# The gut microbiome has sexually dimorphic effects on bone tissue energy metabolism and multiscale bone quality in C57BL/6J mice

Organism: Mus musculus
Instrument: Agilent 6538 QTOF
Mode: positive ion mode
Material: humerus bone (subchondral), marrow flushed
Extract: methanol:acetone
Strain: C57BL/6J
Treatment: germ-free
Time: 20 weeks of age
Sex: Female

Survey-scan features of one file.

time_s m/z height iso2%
482 123.007 2.3e3 -
482 214.136 2.2e3 -
482 124.183 1.7e3 -
484 124.160 2.6e3 -
484 172.856 1.9e3 -
484 198.125 1.9e3 -
484 194.932 1.7e3 -
484 334.841 1.5e3 -
485 736.406 3.3e3 -
485 499.272 3.0e3 -
485 158.946 2.1e3 -
485 262.918 2.0e3 -
485 158.959 1.9e3 -
486 498.604 6.2e3 -
486 282.902 1.5e3 -
488 124.291 1.3e3 -
492 179.904 1.8e3 -
493 120.964 6.2e3 -
493 139.100 3.4e3 -
493 161.977 1.8e3 -
495 115.956 6.1e3 -
495 513.271 5.6e3 -
495 100.928 3.7e3 -
495 116.947 3.0e3 -
495 128.948 2.9e3 -
496 186.898 1.7e3 -
496 175.915 1.3e3 -
496 133.956 1.1e3 -
497 197.886 2.0e3 -
499 135.923 1.5e3 -
501 149.935 2.2e3 -
504 160.982 4.7e3 -
504 112.046 1.6e3 -
504 124.202 1.3e3 -
505 116.951 2.0e3 -
505 220.932 1.7e3 -
505 138.965 1.7e3 -
505 121.964 1.5e3 -
507 139.104 2.7e3 -
507 124.163 2.3e3 -
507 324.886 1.3e3 -
508 126.089 2.3e3 -
510 130.155 1.4e3 -
511 124.307 1.2e3 -
512 217.097 5.4e3 -
512 143.991 3.8e3 -
512 214.136 2.2e3 -
515 108.957 5.8e3 -
515 120.903 2.2e3 -
516 100.939 2.7e3 -
519 110.941 4.8e3 -
519 232.886 2.1e3 -
519 116.069 1.8e3 -
519 135.923 1.6e3 -
522 162.939 1.4e3 -
522 124.291 1.2e3 -
523 120.907 1.9e3 -
523 334.841 1.4e3 -
524 128.948 3.3e3 -
524 353.263 1.3e3 -
526 115.960 4.5e3 -
526 555.650 2.8e3 -
526 220.932 1.9e3 -
526 215.119 1.6e3 -
527 557.299 6.7e3 -
527 213.881 2.3e3 -
527 220.860 1.8e3 -
527 220.875 1.6e3 -
529 117.957 1.9e3 -
529 132.899 1.3e3 -
530 217.103 5.7e3 -
530 120.964 5.5e3 -
530 137.958 4.7e3 -
530 200.852 2.1e3 -
530 160.947 1.6e3 -
531 124.191 1.4e3 -
531 124.229 1.3e3 -
531 124.218 1.1e3 -
533 128.956 2.8e3 -
533 116.947 2.1e3 -
533 124.322 1.1e3 -
534 124.334 9.8e2 -
535 139.104 2.7e3 -
535 124.183 1.3e3 -
537 571.976 6.3e3 -
537 241.877 1.8e3 -
537 221.874 1.7e3 -
537 106.001 1.3e3 -
537 122.141 1.1e3 -
538 132.099 1.5e3 -
539 272.873 1.3e3 -
541 149.935 1.7e3 -
542 166.133 2.4e3 -
542 197.891 2.1e3 -
542 124.160 2.1e3 -
542 124.268 1.2e3 -
542 174.874 1.2e3 -
542 197.910 1.2e3 -
544 178.884 1.7e3 -
544 220.875 1.5e3 -
545 115.956 5.5e3 -
545 184.878 2.0e3 -
545 198.125 1.6e3 -
545 124.249 1.3e3 -
546 586.649 5.5e3 -
546 110.956 1.9e3 -
546 1221.972 1.1e3 -
548 166.128 2.9e3 -
548 172.861 1.7e3 -
548 156.074 1.6e3 -
549 194.932 1.7e3 -
549 218.869 1.5e3 -
549 112.939 1.3e3 -
549 285.276 1.2e3 -
549 144.927 1.2e3 -
550 298.875 1.2e3 -
552 232.886 1.5e3 -
552 133.964 1.5e3 -
552 124.315 1.1e3 -
553 413.254 1.7e3 -
553 135.923 1.4e3 -
554 128.960 2.9e3 -
554 172.856 2.1e3 -
554 241.882 1.8e3 -
556 258.107 4.8e3 -
556 116.947 2.2e3 -
556 120.903 1.8e3 -
556 353.263 1.4e3 -
557 217.097 5.1e3 -
557 601.329 3.6e3 -
557 280.090 3.0e3 -
559 318.871 1.4e3 -
559 156.074 1.4e3 -
560 100.939 1.8e3 -
560 116.970 1.7e3 -
560 245.095 1.4e3 -
560 124.233 1.1e3 -
561 141.957 4.6e3 -
561 144.923 1.5e3 -
561 110.970 1.3e3 -
561 124.284 9.3e2 -
563 213.886 2.1e3 -
563 152.901 1.5e3 -
563 124.183 1.1e3 -
565 616.001 4.1e3 -
565 111.943 4.0e3 -
565 200.852 1.8e3 -
567 139.121 1.5e3 -
567 102.053 1.1e3 -
568 139.100 2.9e3 -
568 179.904 1.6e3 -
572 214.136 2.3e3 -
572 220.875 1.7e3 -
572 132.899 1.5e3 -
572 130.084 1.4e3 -
574 128.956 2.6e3 -
574 630.675 2.5e3 -
574 131.959 1.7e3 -
574 285.271 1.5e3 -
574 1559.906 1.4e3 -
574 437.190 8.4e2 -
575 241.877 1.9e3 -
575 130.155 1.5e3 -
575 106.062 1.2e3 -
576 148.093 1.6e3 -
578 232.886 1.4e3 -
578 124.249 1.2e3 -
578 104.954 1.1e3 -
578 124.280 1.0e3 -
579 226.948 2.5e3 -
579 139.100 2.3e3 -
579 124.160 1.6e3 -
580 126.961 5.0e3 -
580 139.117 1.6e3 -
580 157.891 1.1e3 -
582 102.127 3.8e3 -
582 126.089 1.6e3 -
583 120.964 4.7e3 -
583 137.962 4.3e3 -
583 125.960 1.3e3 -
584 217.103 5.2e3 -
584 111.940 4.0e3 -
584 226.152 2.2e3 -
584 107.070 1.6e3 -
586 217.097 4.9e3 -
586 124.256 9.7e2 -
589 231.905 3.6e3 -
589 124.175 1.1e3 -
590 111.943 4.0e3 -
590 115.960 3.8e3 -
590 123.054 2.5e3 -
590 220.854 1.7e3 -
591 132.063 1.5e3 -
591 500.765 1.4e3 -
593 158.959 1.8e3 -
593 243.936 1.3e3 -
593 124.202 1.1e3 -
595 113.939 2.4e3 -
595 161.977 1.3e3 -
595 132.099 1.2e3 -
595 1221.979 1.1e3 -
595 318.871 1.1e3 -
597 124.163 1.4e3 -
598 116.947 1.7e3 -
599 120.968 3.7e3 -
599 139.100 2.0e3 -
599 353.263 2.0e3 -
599 121.086 1.9e3 -
599 161.101 1.6e3 -
599 158.946 1.6e3 -
599 213.881 1.6e3 -
601 115.956 4.0e3 -
601 231.900 3.7e3 -
601 124.160 1.4e3 -
601 164.925 1.4e3 -
601 124.191 1.0e3 -
602 128.956 2.2e3 -
602 144.923 1.7e3 -
602 111.965 1.2e3 -
602 124.264 9.7e2 -
603 123.962 4.7e3 -
603 125.960 1.6e3 -
603 285.271 1.3e3 -
603 102.053 9.8e2 -
605 102.123 3.3e3 -
605 110.970 1.5e3 -
606 116.951 1.8e3 -
606 124.218 1.1e3 -
606 124.315 9.3e2 -
606 124.334 8.1e2 -
610 175.915 1.4e3 -
610 148.093 1.4e3 -
612 128.960 2.2e3 -
612 126.997 2.0e3 -
613 102.127 2.9e3 -
613 132.063 9.0e2 -
614 175.118 1.5e3 -
614 132.899 1.1e3 -
614 131.959 9.7e2 -
616 141.957 3.0e3 -
616 161.101 1.8e3 -
616 324.886 1.7e3 -
616 335.860 8.9e2 -
617 108.957 4.6e3 -
617 198.125 1.5e3 -
618 100.939 2.5e3 -
618 172.861 1.8e3 -
618 139.117 1.5e3 -
618 194.932 1.4e3 -
618 220.932 1.3e3 -
618 124.311 9.2e2 -
618 149.935 8.8e2 -
620 124.152 3.3e3 -
620 213.886 1.9e3 -
620 220.875 1.4e3 -
620 114.088 1.2e3 -
620 133.964 1.1e3 -
621 166.128 2.4e3 -
621 139.104 2.1e3 -
621 140.915 1.8e3 -
621 220.854 1.8e3 -
621 110.974 1.2e3 -
621 112.987 1.2e3 -
621 132.099 1.0e3 -
624 115.960 3.3e3 -
624 172.856 1.7e3 -
624 245.095 1.1e3 -
625 126.961 3.1e3 -
625 106.062 1.3e3 -
625 157.886 1.1e3 -
625 164.925 1.0e3 -
627 143.991 3.0e3 -
628 173.076 1.0e3 -
628 124.249 9.4e2 -
629 248.893 3.2e3 -
629 111.943 2.8e3 -
629 140.911 1.5e3 -
629 241.882 1.3e3 -
631 141.953 3.5e3 -
631 116.928 1.2e3 -
632 102.937 2.0e3 -
632 161.977 1.7e3 -
632 295.188 1.4e3 -
633 158.946 1.4e3 -
633 152.901 1.2e3 -
635 148.105 1.5e3 -
635 324.886 1.3e3 -
635 124.175 1.1e3 -
638 217.097 4.8e3 -
638 200.852 2.1e3 -
638 157.886 1.6e3 -
638 111.965 1.0e3 -
638 289.119 9.4e2 -
639 172.856 1.7e3 -
639 215.119 1.4e3 -
639 104.104 1.3e3 -
639 174.874 1.2e3 -
639 193.991 8.4e2 -
640 213.886 1.8e3 -
640 175.915 1.3e3 -
640 162.939 1.2e3 -
640 236.851 1.2e3 -
642 137.958 3.3e3 -
642 139.100 2.2e3 -
642 126.997 1.9e3 -
642 146.077 1.1e3 -
643 301.134 1.4e3 -
643 160.947 9.7e2 -
644 118.907 2.6e3 -
644 256.902 1.4e3 -
644 214.838 1.1e3 -
646 178.884 1.2e3 -
646 198.121 1.0e3 -
646 132.899 1.0e3 -
647 111.940 2.8e3 -
648 197.891 1.0e3 -
650 128.948 1.6e3 -
650 132.099 1.2e3 -
650 282.897 1.0e3 -
651 114.955 3.0e3 -
651 305.148 1.9e3 -
651 124.163 1.2e3 -
653 137.962 3.4e3 -
653 105.940 1.5e3 -
654 125.960 1.2e3 -
654 148.093 1.1e3 -
654 124.210 8.6e2 -
655 122.141 8.2e2 -
657 115.960 3.0e3 -
657 139.104 1.5e3 -
657 124.160 1.2e3 -
657 324.886 1.1e3 -
658 221.874 1.1e3 -
659 193.972 1.2e3 -
661 217.103 5.6e3 -
661 134.887 1.4e3 -
661 124.225 8.2e2 -
662 213.886 2.3e3 -
662 140.915 1.9e3 -
662 161.981 1.6e3 -
662 245.127 1.3e3 -
663 285.271 1.8e3 -
663 213.881 1.4e3 -
663 178.884 1.1e3 -
663 158.946 1.0e3 -
663 1243.959 7.2e2 -
665 124.148 2.7e3 -
665 241.877 2.0e3 -
665 141.933 1.5e3 -
665 295.188 1.5e3 -
666 128.948 1.8e3 -
666 172.856 1.3e3 -
666 437.190 9.7e2 -
668 118.907 2.4e3 -
668 289.119 1.2e3 -
668 116.947 9.8e2 -
669 139.100 2.1e3 -
669 166.128 2.0e3 -
669 113.939 1.6e3 -
670 113.935 1.9e3 -
670 161.977 1.9e3 -
670 130.155 1.1e3 -
672 137.106 3.3e3 -
672 305.148 1.8e3 -
672 174.874 1.2e3 -
672 124.241 8.2e2 -
673 179.904 1.0e3 -
674 121.086 1.8e3 -
674 172.861 1.6e3 -
674 132.099 1.2e3 -
676 125.960 1.4e3 -
677 126.961 2.9e3 -
677 148.110 2.9e3 -
677 226.152 1.8e3 -
677 301.134 1.3e3 -
678 114.951 2.7e3 -
678 144.923 1.4e3 -
678 220.932 1.3e3 -
678 152.901 1.1e3 -
678 124.986 1.1e3 -
680 130.998 2.1e3 -
680 256.902 1.9e3 -
680 220.875 1.3e3 -
680 175.118 1.2e3 -
680 100.939 1.1e3 -
681 285.276 1.9e3 -
681 215.119 1.1e3 -
681 265.881 9.8e2 -
683 114.955 3.1e3 -
683 213.886 2.1e3 -
683 245.095 1.7e3 -
683 100.074 1.4e3 -
683 1521.953 9.5e2 -
684 157.886 1.8e3 -
684 214.838 1.4e3 -
684 102.937 1.3e3 -
684 221.874 1.3e3 -
684 148.093 1.0e3 -
684 250.174 8.9e2 -
685 111.940 3.1e3 -
